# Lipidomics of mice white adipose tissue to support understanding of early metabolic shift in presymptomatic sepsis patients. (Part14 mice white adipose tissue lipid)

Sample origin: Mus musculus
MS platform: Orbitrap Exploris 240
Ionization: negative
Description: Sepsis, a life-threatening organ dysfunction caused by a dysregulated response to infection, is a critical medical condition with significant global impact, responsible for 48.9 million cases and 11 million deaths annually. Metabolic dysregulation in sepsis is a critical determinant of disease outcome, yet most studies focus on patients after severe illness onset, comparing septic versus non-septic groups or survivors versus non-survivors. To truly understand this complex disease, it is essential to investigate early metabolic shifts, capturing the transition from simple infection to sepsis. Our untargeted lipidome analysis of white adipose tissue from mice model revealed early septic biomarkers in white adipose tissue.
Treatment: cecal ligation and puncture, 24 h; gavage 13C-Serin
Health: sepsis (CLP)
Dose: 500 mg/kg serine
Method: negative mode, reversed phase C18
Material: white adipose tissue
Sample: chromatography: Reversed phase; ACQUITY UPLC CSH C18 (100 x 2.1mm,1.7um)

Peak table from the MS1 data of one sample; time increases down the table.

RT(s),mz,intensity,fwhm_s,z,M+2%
869,826.633,3.5e5,4,1,18
869,763.604,2.6e5,4,-,-
869,719.579,2.3e5,4,1,-
871,221.842,2.6e5,12,-,-
871,239.949,2.1e5,12,-,-
871,229.920,1.9e5,11,-,-
871,790.408,1.7e5,3,1,108
871,1293.224,2.9e5,13,1,-
871,492.109,1.6e5,7,1,-
872,205.840,3.7e5,11,-,-
872,207.837,3.6e5,11,-,-
872,1364.206,1.9e5,12,1,43
873,1247.218,8.4e5,20,1,-
873,215.868,2.1e5,12,-,-
873,858.703,1.0e6,5,1,17
873,1157.167,6.9e5,11,1,109
873,684.607,5.2e5,4,-,-
873,848.674,4.2e5,4,1,33
873,926.690,3.0e5,3,1,19
873,762.622,2.5e5,4,1,24
873,1004.730,2.1e5,5,1,-
873,502.138,1.7e5,12,1,-
874,685.610,4.3e5,5,1,18
874,875.692,1.9e5,4,1,-
875,658.591,3.0e5,5,1,39
875,736.607,1.9e5,4,1,-
875,714.617,1.0e6,4,1,32
875,1342.195,6.6e5,4,1,80
875,741.636,5.4e5,4,1,15
875,792.632,5.3e5,4,1,11
875,1233.257,3.8e5,5,1,-
875,1350.231,3.4e5,3,1,-
875,1331.305,3.4e5,4,1,-
875,1340.189,3.3e5,4,1,-
875,678.639,2.3e5,4,1,-
875,1332.171,2.0e5,4,1,102
875,1301.243,1.5e5,5,1,99
876,1030.747,7.0e5,5,1,23
876,728.629,6.9e5,6,1,41
876,755.651,3.5e5,4,1,-
876,1098.734,1.8e5,4,1,21
876,813.534,1.5e5,4,1,-
876,758.606,1.5e5,4,1,-
876,1056.762,1.4e5,7,-,-
876,852.647,1.4e5,5,1,-
877,748.402,5.0e5,3,1,-
877,806.649,2.7e5,5,1,16
877,698.631,9.7e5,4,1,13
877,688.601,4.2e5,4,1,40
877,706.635,4.0e5,4,1,-
877,1097.200,2.9e5,5,1,110
878,726.617,6.0e5,3,-,-
878,753.636,3.3e5,3,1,-
878,804.633,3.2e5,3,1,-
878,766.617,2.7e5,4,1,-
878,870.703,2.0e5,4,1,-
879,727.620,8.1e5,5,-,-
879,697.610,5.4e5,4,-,-
879,748.606,3.0e5,3,1,-
879,799.518,2.1e5,4,1,51
879,769.508,1.8e5,3,1,39
879,759.479,1.8e5,3,-,-
879,670.591,6.5e5,4,1,38
879,778.617,6.3e5,4,1,20
879,809.547,2.1e5,4,1,-
879,779.537,1.5e5,4,1,-
880,1460.338,1.1e6,4,1,-
880,1486.354,7.3e5,3,1,-
880,224.027,6.1e5,4,1,-
880,297.047,5.1e5,4,1,13
880,664.624,4.0e5,4,1,-
880,240.058,2.3e5,3,-,-
880,241.056,1.8e5,4,-,-
880,1026.659,1.4e5,5,1,-
881,1459.337,7.4e5,4,-,-
881,225.025,4.5e5,4,-,-
881,958.672,3.8e5,5,1,19
881,1175.290,2.0e5,4,1,45
881,1173.289,1.8e5,5,1,-
881,387.097,1.6e5,3,-,-
883,984.688,6.0e5,6,1,20
883,1052.675,2.4e5,5,1,25
883,887.722,1.7e5,6,1,16
883,743.139,3.0e5,6,1,57
883,1396.347,2.3e5,3,1,100
883,906.671,1.8e5,5,1,52
883,1395.346,1.7e5,3,-,-
883,299.002,1.5e5,44,-,-
883,271.921,1.4e5,10,-,-
884,229.921,1.8e5,9,-,-
885,1397.235,2.6e5,22,1,-
885,785.535,1.4e5,4,1,-
886,784.403,4.3e5,5,1,103
886,713.575,3.9e5,4,1,-
886,794.432,3.4e5,4,1,63
886,788.399,1.6e5,4,1,-
887,740.676,3.3e5,5,1,-
887,215.868,2.1e5,9,-,-
887,730.648,1.6e5,3,1,35
887,502.138,1.7e5,9,1,69
889,724.646,3.5e5,4,1,21
889,714.617,1.8e5,4,1,44
889,728.633,1.5e5,5,-,-
890,1187.251,7.4e5,5,1,-
890,682.635,4.9e5,4,1,12
890,906.478,4.4e5,4,1,80
890,1416.221,3.5e5,3,1,72
890,896.449,3.3e5,3,1,94
890,1097.201,3.3e5,5,1,100
890,738.662,3.1e5,4,1,-
890,1414.223,2.0e5,3,1,-
891,1157.167,9.0e5,6,1,-
891,828.648,7.0e5,4,1,16
891,916.507,3.7e5,4,1,42
891,926.535,3.1e5,4,1,19
891,1405.325,1.8e5,3,1,-
891,897.582,1.8e5,3,1,-
891,896.635,1.5e5,4,1,-
891,720.651,3.4e5,4,1,-
891,712.647,3.1e5,3,1,-
891,771.584,2.5e5,3,1,40
892,884.719,2.1e5,4,1,26
893,239.060,6.8e5,5,-,-
893,313.078,5.1e5,4,1,11
893,224.027,3.2e5,4,-,-
893,297.047,2.8e5,4,1,-
893,225.025,2.4e5,4,-,-
893,804.708,2.7e5,3,1,18
894,711.625,7.7e5,4,1,13
894,762.622,3.3e5,4,1,-
894,783.523,2.3e5,4,1,44
894,980.730,1.8e5,5,1,-
894,793.552,1.8e5,3,1,14
894,773.494,1.7e5,4,1,69
895,874.690,1.8e5,7,1,-
896,1337.268,2.1e5,15,-,-
897,1338.269,2.9e5,15,1,87
897,207.837,4.4e5,9,-,-
897,205.840,4.3e5,9,-,-
897,215.868,2.4e5,9,-,-
897,229.921,2.2e5,9,-,-
897,231.918,1.5e5,9,-,-
897,209.834,1.4e5,9,-,-
898,1097.201,1.8e5,4,1,94
899,817.650,7.1e5,4,1,22
901,1058.778,1.5e5,6,1,28
903,713.641,1.9e5,5,1,-
903,686.622,3.1e5,4,1,35
904,239.060,4.1e5,5,-,-
904,224.027,2.0e5,3,-,-
904,225.025,1.6e5,3,-,-
904,297.047,1.6e5,4,-,-
906,918.716,1.7e5,5,1,24
907,708.651,3.0e5,4,1,-
909,1471.961,2.0e5,8,1,-
910,1421.949,2.3e5,7,1,43
911,492.109,1.4e5,9,-,-
913,1447.964,8.8e5,5,1,41
913,1469.946,2.6e5,5,1,-
915,223.028,9.3e5,4,-,-
917,1473.980,2.6e5,5,-,-
918,1008.761,1.6e5,5,1,23
920,722.666,3.7e5,4,1,17
920,1371.932,1.8e5,7,1,39
920,712.638,1.5e5,4,1,31
922,1397.948,2.2e5,7,1,38
922,263.889,2.2e5,293,1,-
923,1474.983,2.1e5,7,-,-
924,1423.964,4.2e5,6,1,42
925,223.028,7.0e5,4,-,-
927,1449.980,8.1e5,5,1,45
927,1471.962,2.3e5,5,1,-
928,974.540,1.5e5,5,1,82
928,724.682,1.4e5,5,1,-
930,1475.996,3.2e5,6,1,47
934,1373.948,1.8e5,6,1,42
936,1399.963,4.5e5,6,1,35
938,1425.980,6.9e5,6,1,43
938,1447.962,2.3e5,6,1,-
938,492.109,1.6e5,25,1,-
940,1451.996,9.6e5,6,1,43
940,1473.978,2.9e5,6,1,-
940,504.135,1.7e5,263,-,-
940,261.892,3.1e5,326,-,-
940,502.138,2.5e5,269,-,-
940,494.106,1.6e5,8,1,37
942,1478.011,3.2e5,6,1,41
950,1423.962,1.8e5,5,1,-
950,1401.980,6.1e5,6,1,37
952,1427.996,7.9e5,6,1,39
952,1449.978,2.3e5,6,1,-
953,1454.011,4.8e5,6,1,41
953,1475.994,1.6e5,6,1,-
964,1425.978,2.2e5,5,1,-
965,1403.995,6.2e5,5,1,43
965,1430.011,3.4e5,5,1,39
1162,231.932,2.0e5,226,-,-
1199,401.925,1.7e5,172,-,-
1204,265.951,1.8e5,205,-,-
1235,469.913,1.5e5,110,-,-
1238,333.938,2.3e5,119,-,-
1257,238.932,2.7e5,237,-,-
1259,306.919,3.4e5,207,-,-
1259,578.869,2.9e5,58,-,-
1259,367.906,2.3e5,127,-,-
1259,374.906,2.2e5,117,-,-
1259,510.881,2.2e5,93,-,-
1259,442.894,2.0e5,121,-,-
1259,646.856,1.8e5,47,-,-
1259,217.866,1.8e5,11,-,-
1259,714.842,1.7e5,10,-,-
1260,643.850,2.9e5,6,-,-
1260,239.949,2.4e5,10,-,-
1260,782.830,1.5e5,7,-,-
1261,371.901,6.0e5,7,-,-
1261,439.888,4.5e5,8,-,-
1261,507.876,3.4e5,7,-,-
1261,711.838,2.7e5,6,-,-
1261,343.994,2.4e5,11,1,-
1261,575.863,2.2e5,7,-,-
1261,847.811,2.0e5,6,-,-
1261,779.824,1.9e5,6,-,-
1261,488.828,1.7e5,11,-,-
1261,624.803,1.6e5,3,-,-
1261,212.911,1.6e5,67,-,-
1261,202.079,8.4e5,10,1,-
1261,740.846,3.8e5,5,-,-
1261,566.903,3.8e5,7,1,22
1261,792.859,3.7e5,5,1,-
1261,702.877,3.2e5,6,1,22
1261,536.884,3.2e5,7,-,-
1261,498.915,3.1e5,7,1,21
1261,203.087,2.8e5,12,-,-
1261,808.833,2.7e5,6,1,-
1261,860.847,2.6e5,5,-,-
1261,770.865,2.3e5,6,1,-
1261,854.828,2.2e5,6,1,-
1261,400.909,1.9e5,5,-,-
1261,922.815,1.6e5,6,1,-
1261,928.835,1.6e5,6,-,-
1261,944.807,1.5e5,5,-,-
1261,824.808,1.5e5,4,1,56
1261,838.852,1.5e5,6,-,-
1262,588.897,1.1e6,6,1,6
1262,294.953,7.7e5,9,1,15
1262,656.884,7.3e5,6,1,-
1262,724.872,5.8e5,5,1,-
1262,446.905,4.5e5,9,-,-
1262,604.871,4.4e5,5,-,-
1262,718.854,4.1e5,6,1,-
1262,430.928,4.0e5,7,1,12
1262,672.858,3.7e5,5,-,-
1262,634.890,3.2e5,7,1,14
1262,468.896,3.0e5,7,-,-
1262,802.815,2.3e5,6,1,-
1262,734.829,1.9e5,7,1,-
1262,990.803,1.9e5,4,-,-
1262,876.820,1.8e5,5,-,-
1262,870.803,1.6e5,6,1,36
1262,503.881,1.5e5,18,-,-
1263,226.966,9.6e5,9,1,13
1263,378.918,6.7e5,11,-,-
1263,582.880,5.6e5,7,1,-
1263,514.893,5.0e5,9,1,-
1263,650.867,4.9e5,6,1,-
1263,310.931,4.2e5,16,-,-
1263,786.841,3.9e5,5,1,-
1263,666.841,2.0e5,6,-,-
1263,628.873,1.8e5,9,1,-
1263,780.825,1.5e5,10,1,-
1263,938.791,1.4e5,4,1,-
1263,560.886,1.5e5,9,-,-
1263,322.904,1.5e5,6,-,-
1263,696.860,1.5e5,9,1,-
1264,598.854,1.8e5,8,-,-
1265,254.917,1.6e5,7,-,-
1265,712.837,1.6e5,11,-,-
1266,420.841,2.6e5,15,-,-
1267,644.850,1.7e5,15,-,-
1268,492.898,1.4e5,15,-,-
1269,272.959,1.4e5,18,-,-
1269,508.876,2.6e5,16,1,-
1271,576.863,2.2e5,17,-,-
1276,638.833,2.1e5,25,-,-
1314,249.978,1.1e6,3,-,-
1314,225.897,8.2e5,3,-,-
1314,239.949,6.8e5,3,-,-
1314,352.853,2.5e5,3,-,-
1314,227.894,2.4e5,3,-,-
1314,241.946,2.1e5,3,-,-
1314,205.988,2.1e5,3,-,-
